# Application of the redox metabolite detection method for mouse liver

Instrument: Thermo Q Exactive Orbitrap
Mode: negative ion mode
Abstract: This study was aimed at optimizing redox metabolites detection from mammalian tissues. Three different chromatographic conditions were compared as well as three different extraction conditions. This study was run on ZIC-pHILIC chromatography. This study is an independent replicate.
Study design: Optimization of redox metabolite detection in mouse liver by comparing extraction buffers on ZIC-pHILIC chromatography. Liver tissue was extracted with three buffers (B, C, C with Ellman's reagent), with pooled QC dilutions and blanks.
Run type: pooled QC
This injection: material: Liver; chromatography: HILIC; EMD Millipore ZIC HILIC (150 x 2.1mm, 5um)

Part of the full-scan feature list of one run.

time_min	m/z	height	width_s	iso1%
0.13	220.887	5.1e4	8	-
0.23	93.035	1.6e5	47	-
0.28	89.024	2.8e5	23	-
0.28	221.182	3.5e4	5	-
0.43	115.076	3.5e5	9	-
0.43	93.019	3.0e4	12	-
0.66	93.019	3.0e4	14	-
0.71	89.024	2.8e5	62	-
0.76	134.895	2.8e4	9	-
0.81	121.030	3.3e5	23	-
0.83	96.985	3.1e4	98	-
0.88	294.904	3.6e4	24	-
0.91	162.960	6.4e4	20	-
0.98	133.066	2.6e4	29	-
1.01	123.056	3.6e4	12	-
1.03	162.961	7.0e4	27	-
1.03	105.989	5.0e4	78	-
1.03	283.256	3.1e4	38	-
1.11	87.045	1.6e5	86	-
1.11	182.931	2.8e4	29	-
1.14	96.977	9.0e4	9	-
1.14	350.870	3.7e4	51	-
1.14	93.019	3.6e4	15	-
1.16	121.030	3.2e5	9	-
1.19	326.852	2.9e4	9	-
1.26	165.997	2.5e4	27	-
1.29	115.076	3.4e5	14	-
1.29	154.943	3.2e4	32	-
1.29	83.014	2.7e4	99	-
1.31	221.182	2.6e4	20	-
1.31	183.968	2.6e4	12	-
1.34	93.019	3.1e4	9	-
1.39	220.887	4.0e4	21	-
1.41	93.019	3.2e4	5	-
1.41	95.986	2.6e4	54	-
1.46	127.040	2.9e4	71	-
1.46	130.051	2.5e4	24	-
1.51	213.015	2.7e4	21	-
1.51	170.082	2.6e4	15	-
1.54	179.056	2.8e4	44	-
1.56	86.000	1.1e5	195	-
1.59	116.929	3.2e5	18	-
1.59	146.966	1.6e5	74	-
1.59	162.961	7.0e4	15	-
1.61	95.980	1.5e5	57	-
1.64	96.977	9.2e4	12	-
1.66	160.949	2.8e4	14	-
1.71	211.134	2.6e4	59	-
1.74	817.507	3.3e5	9	48
1.74	465.305	3.0e5	6	29
1.74	771.523	1.9e5	9	53
1.74	841.508	9.4e4	7	53
1.74	793.506	8.6e4	7	49
1.74	843.523	6.0e4	7	-
1.74	585.436	3.4e4	6	-
1.74	616.464	2.7e4	7	-
1.76	416.761	1.3e5	6	58
1.76	390.745	5.3e4	6	-
1.76	588.468	3.3e4	8	-
1.76	806.502	3.6e5	9	53
1.76	883.539	2.9e5	9	49
1.76	745.506	2.8e5	9	42
1.76	459.294	2.8e5	7	29
1.76	782.503	2.7e5	7	45
1.76	773.539	2.3e5	9	55
1.76	833.522	2.1e5	7	-
1.76	404.761	1.6e5	7	47
1.76	402.746	1.0e5	5	54
1.76	461.249	1.0e5	7	48
1.76	769.507	9.2e4	9	40
1.76	861.555	8.4e4	7	54
1.76	795.522	7.5e4	7	64
1.76	736.524	6.9e4	7	43
1.76	791.492	6.6e4	9	54
1.76	98.398	6.3e4	7	-
1.76	498.930	6.3e4	8	-
1.76	832.516	6.2e4	9	-
1.76	881.524	6.1e4	7	-
1.76	473.310	6.0e4	7	27
1.76	909.554	5.8e4	9	48
1.76	98.396	4.8e4	9	-
1.76	574.452	4.7e4	7	36
1.76	618.480	4.4e4	9	43
1.76	604.462	4.4e4	7	40
1.76	830.502	4.3e4	6	82
1.76	855.508	3.9e4	6	62
1.76	815.491	3.9e4	7	-
1.76	743.490	3.7e4	6	-
1.76	911.566	3.1e4	7	-
1.76	602.447	3.1e4	9	43
1.76	98.509	3.1e4	7	-
1.76	839.493	2.7e4	6	-
1.78	627.502	1.7e5	9	52
1.78	340.204	1.4e5	15	9
1.79	788.526	2.8e5	16	-
1.79	421.227	1.2e5	9	-
1.79	337.206	6.6e4	10	-
1.79	945.360	6.4e4	7	66
1.79	761.500	6.2e4	15	-
1.79	397.227	4.4e4	12	-
1.79	339.327	3.7e4	9	-
1.79	341.196	3.6e4	9	-
1.79	391.248	3.0e4	6	-
1.79	815.535	2.8e4	7	-
1.79	381.232	2.8e4	9	-
1.81	321.211	3.7e4	10	-
1.81	894.591	2.0e5	25	59
1.81	714.512	1.8e5	22	53
1.81	790.542	1.5e5	18	47
1.81	309.280	1.4e5	15	21
1.81	353.201	9.9e4	12	-
1.81	432.222	9.5e4	9	21
1.81	890.560	7.8e4	16	61
1.81	719.468	4.6e4	22	-
1.81	712.496	4.5e4	15	-
1.81	696.473	4.1e4	15	-
1.81	84.726	4.0e4	15	-
1.81	84.725	3.2e4	13	-
1.81	355.265	2.9e4	9	-
1.81	337.311	2.9e4	9	-
1.81	293.143	2.6e4	13	-
1.81	166.044	2.6e4	6	-
1.83	298.047	2.9e4	32	-
1.84	840.546	3.1e5	16	49
1.84	892.576	2.1e5	18	57
1.84	329.249	1.9e5	10	23
1.84	305.249	1.7e5	12	29
1.84	309.174	1.5e5	13	17
1.84	789.530	1.4e5	16	-
1.84	671.467	1.4e5	24	-
1.84	760.497	1.3e5	15	-
1.84	736.495	1.3e5	19	47
1.84	864.545	1.3e5	15	50
1.84	313.078	1.3e5	12	-
1.84	307.264	9.9e4	12	29
1.84	331.264	9.1e4	7	23
1.84	555.274	8.8e4	12	28
1.84	768.551	6.6e4	27	-
1.84	96.287	6.3e4	16	-
1.84	721.483	5.5e4	19	52
1.84	309.222	5.5e4	10	-
1.84	93.621	5.4e4	24	-
1.84	285.222	5.4e4	9	-
1.84	435.958	5.3e4	8	-
1.84	804.555	5.2e4	12	-
1.84	96.286	5.0e4	18	-
1.84	321.220	4.7e4	9	-
1.84	726.514	4.1e4	21	-
1.84	357.280	4.0e4	6	-
1.84	96.399	3.3e4	9	-
1.84	434.238	3.3e4	7	-
1.84	429.374	3.0e4	7	-
1.84	422.230	3.0e4	10	-
1.84	224.028	2.7e4	6	-
1.84	693.453	2.7e4	7	-
1.84	441.253	2.6e4	10	-
1.86	697.485	1.2e5	22	69
1.86	90.954	1.1e5	28	-
1.86	756.559	9.1e4	25	-
1.86	377.197	8.6e4	10	-
1.86	90.952	8.3e4	28	-
1.86	536.504	7.1e4	12	-
1.86	695.469	7.1e4	15	-
1.86	509.289	6.7e4	10	32
1.86	699.500	6.2e4	27	-
1.86	780.557	5.0e4	15	-
1.86	93.619	4.3e4	21	-
1.86	363.182	4.1e4	10	-
1.86	93.019	4.1e4	52	-
1.86	743.544	3.4e4	12	-
1.86	415.250	2.9e4	13	-
1.86	162.958	2.6e4	15	-
1.88	347.187	4.3e4	10	-
1.89	301.217	3.1e5	10	22
1.89	277.217	2.6e5	12	19
1.89	280.953	6.5e4	5	-
1.89	352.971	4.8e4	9	-
1.89	94.993	2.9e4	27	-
1.89	241.072	2.8e4	4	-
1.89	105.989	2.7e4	6	-
1.91	673.485	5.4e4	21	-
1.91	289.980	3.9e4	7	-
1.91	792.544	2.5e5	24	42
1.91	248.080	1.2e5	9	-
1.91	507.273	6.2e4	9	28
1.91	393.193	5.7e4	9	-
1.91	332.006	5.3e4	7	-
1.91	297.244	5.2e4	15	-
1.91	269.212	4.8e4	12	-
1.91	91.065	4.8e4	25	-
1.91	336.327	4.3e4	10	-
1.91	349.009	3.9e4	6	-
1.91	285.271	3.7e4	9	-
1.91	221.155	3.5e4	7	-
1.91	91.064	3.4e4	27	-
1.91	269.131	3.4e4	6	-
1.91	271.228	3.1e4	15	-
1.91	669.452	3.0e4	15	-
1.91	295.265	2.9e4	10	-
1.91	299.259	2.9e4	16	-
1.91	237.186	2.8e4	9	-
1.91	334.993	2.6e4	6	-
1.91	494.294	2.5e4	10	-
1.93	227.997	1.8e5	8	-
1.93	347.035	1.1e5	8	-
1.93	275.008	5.7e4	9	-
1.93	295.228	3.4e4	15	-
1.93	260.992	2.7e4	7	-
1.94	306.985	2.5e5	10	11
1.94	265.157	2.5e5	9	13
1.94	871.595	2.0e5	33	-
1.94	822.581	1.4e5	36	22
1.94	794.559	9.2e4	40	-
1.94	169.992	8.6e4	13	-
1.94	291.003	7.4e4	7	-
1.94	152.989	7.1e4	12	-
1.94	454.968	7.0e4	10	-
1.94	742.542	5.9e4	34	-
1.94	393.022	5.2e4	7	-
1.94	672.471	4.9e4	18	-
1.94	251.202	4.5e4	9	-
1.94	274.002	4.5e4	8	-
1.94	372.186	4.2e4	6	-
1.94	324.091	4.1e4	6	-
1.94	391.025	4.1e4	6	-
1.94	113.061	3.4e4	6	-
1.94	298.979	3.2e4	9	-
1.94	251.096	3.1e4	7	-
1.94	223.134	3.0e4	21	-
1.94	331.192	2.9e4	13	-
1.94	268.236	2.9e4	13	-
1.94	125.024	2.9e4	16	-
1.94	722.517	2.8e4	6	-
1.94	271.206	2.6e4	9	-
1.94	159.103	2.6e4	6	-
1.96	240.059	3.8e4	19	-
1.96	373.260	2.4e5	9	-
1.96	524.299	1.0e5	11	25
1.96	544.268	1.0e5	12	30
1.96	92.022	5.9e4	129	-
1.96	236.096	5.4e4	9	-
1.96	335.008	4.5e4	9	-
1.96	220.147	4.4e4	15	-
1.96	248.582	4.0e4	7	-
1.96	440.953	3.7e4	7	-
1.96	223.170	3.5e4	8	-
1.96	674.488	3.3e4	13	-
1.96	700.504	3.3e4	10	-
1.96	91.178	3.0e4	34	-
1.96	199.098	2.8e4	9	-
1.96	168.989	2.6e4	6	-
1.96	394.966	2.6e4	4	-
1.98	547.963	1.8e5	10	-
1.98	375.276	5.8e4	10	-
1.98	373.046	4.4e4	15	-
1.98	241.056	3.6e4	12	-
1.99	239.060	3.3e5	18	-
1.99	377.070	2.1e5	9	20
1.99	223.028	1.8e5	25	-
1.99	848.602	1.0e5	45	36
1.99	568.269	1.0e5	10	50
1.99	621.306	8.9e4	12	37
1.99	872.604	8.6e4	43	-
1.99	549.959	8.2e4	10	24
1.99	764.569	6.7e4	19	-
1.99	359.244	6.0e4	7	-
1.99	269.176	5.4e4	10	-
1.99	795.563	4.9e4	19	-
1.99	343.249	4.7e4	5	-
1.99	241.072	4.3e4	6	-
1.99	155.071	4.2e4	19	-
1.99	330.134	4.2e4	12	-
1.99	499.308	3.6e4	12	-
1.99	283.256	3.6e4	9	-
1.99	280.059	3.1e4	4	-
1.99	596.293	2.7e4	7	-
1.99	369.229	2.6e4	6	-
1.99	153.092	2.5e4	12	-
1.99	283.191	2.5e4	9	-
2.01	524.278	3.2e5	14	28
2.01	385.224	2.3e5	10	20
2.01	496.273	1.3e5	11	32
2.01	269.139	8.9e4	10	-
2.01	371.244	7.3e4	10	28
2.01	501.282	1.0e5	15	-
2.01	548.966	6.1e4	8	-
2.01	314.951	5.7e4	7	-
2.01	240.160	5.3e4	9	-
2.01	374.263	4.4e4	9	-
2.01	211.134	4.0e4	18	-
2.01	197.155	3.2e4	6	-
2.01	389.255	2.8e4	13	-
2.01	112.040	2.6e4	9	-
2.04	605.330	1.2e5	15	-
2.04	595.290	6.3e4	12	-
2.04	197.118	6.2e4	10	-
2.04	299.027	6.1e4	12	-
2.04	210.041	4.6e4	10	-
2.04	597.305	4.6e4	13	-
2.04	183.139	3.5e4	12	-
2.04	357.265	2.6e4	12	-
2.06	571.290	1.4e5	13	30
2.06	500.278	3.5e5	14	-
2.06	258.008	2.6e5	7	10
2.06	628.328	2.3e5	15	41
2.06	371.208	2.3e5	9	20
2.06	185.155	1.7e5	18	14
2.06	763.566	1.2e5	33	-
2.06	253.145	4.7e4	9	-
2.06	239.165	3.2e4	8	-
2.06	351.055	2.8e4	9	-
2.08	606.343	8.3e4	15	-
2.08	522.357	4.4e4	11	37
2.08	481.236	3.0e4	15	-
2.09	433.236	2.0e5	15	24
2.09	476.279	1.3e5	14	30
2.09	501.322	1.3e5	12	-
2.09	169.123	1.0e5	12	-
2.09	457.236	8.7e4	13	17
2.09	463.283	7.3e4	14	-
2.09	226.145	6.7e4	7	-
2.09	468.250	5.6e4	9	30
2.09	318.039	3.7e4	9	-
2.09	226.181	3.3e4	22	-
2.09	602.310	3.1e4	10	-
2.09	91.040	3.0e4	18	-
2.09	811.537	2.9e4	13	-
2.09	612.391	2.9e4	13	56
2.09	337.205	2.9e4	12	-
2.09	169.098	2.7e4	6	-
2.09	143.035	2.6e4	9	-
2.09	123.056	2.6e4	6	-
2.11	631.351	2.8e4	13	40
2.11	435.252	3.4e5	16	24
2.11	494.325	1.3e5	15	31
2.11	316.042	8.2e4	9	-
2.11	570.342	6.5e4	15	-
2.11	459.252	5.2e4	16	-
2.11	873.609	3.6e4	36	-
2.11	180.019	3.5e4	12	-
2.11	482.315	3.3e4	15	-
2.11	379.141	3.0e4	13	-
2.11	234.158	3.0e4	15	-
2.11	461.267	2.9e4	18	-
2.11	607.345	2.8e4	13	-
2.14	166.041	8.9e4	12	-
2.14	407.221	5.7e4	15	-
2.14	502.325	4.1e4	15	-
2.14	199.098	3.1e4	10	-
2.14	500.295	2.9e4	8	-
2.14	700.504	2.6e4	10	-
2.16	243.992	8.1e4	9	-
2.16	412.117	2.4e5	9	20
2.16	554.312	1.5e5	15	31
2.16	149.010	9.3e4	13	-
2.16	471.312	8.2e4	15	28
2.16	450.263	7.4e4	12	30
2.16	454.284	4.4e4	12	-
2.16	243.103	4.4e4	9	-
2.16	411.242	4.1e4	13	-
2.16	578.310	4.1e4	16	45
2.16	182.989	3.5e4	82	-
2.16	242.160	3.4e4	12	-
2.16	367.359	3.4e4	87	-
2.16	196.025	3.0e4	9	-
2.16	173.118	3.0e4	10	-
2.16	236.105	2.8e4	9	-
2.16	540.330	2.6e4	15	-
2.19	464.278	5.0e4	15	-
2.19	277.145	3.1e4	30	-
2.19	130.931	2.9e4	10	-
2.19	250.064	2.6e4	9	-
2.20	431.217	4.3e4	15	-
2.21	200.129	1.6e5	10	-
2.21	487.307	1.1e5	15	-
2.21	297.171	5.6e4	12	36
2.21	233.075	5.2e4	8	-
2.21	395.054	5.1e4	9	39
2.21	183.103	3.9e4	46	-
2.21	823.584	3.6e4	10	-
2.21	154.947	3.3e4	13	-
2.21	242.140	3.2e4	7	-
2.21	182.010	3.1e4	9	-
2.21	96.985	3.0e4	6	-
2.21	122.033	3.0e4	13	-
2.21	791.547	2.9e4	10	-
2.21	806.502	2.6e4	6	-
2.21	364.181	2.6e4	6	-
2.21	556.372	2.6e4	12	-
2.24	136.040	4.0e4	45	-
2.24	249.070	3.2e4	12	-
2.24	83.014	3.0e4	10	-
2.24	256.155	2.7e4	9	-
2.24	329.027	2.7e4	4	-
2.24	139.077	2.6e4	9	-
2.24	743.546	2.5e4	12	-
2.25	361.202	1.7e5	9	22
2.26	242.176	2.4e5	8	19
2.26	185.987	5.3e4	9	-
2.26	401.102	4.1e4	9	-
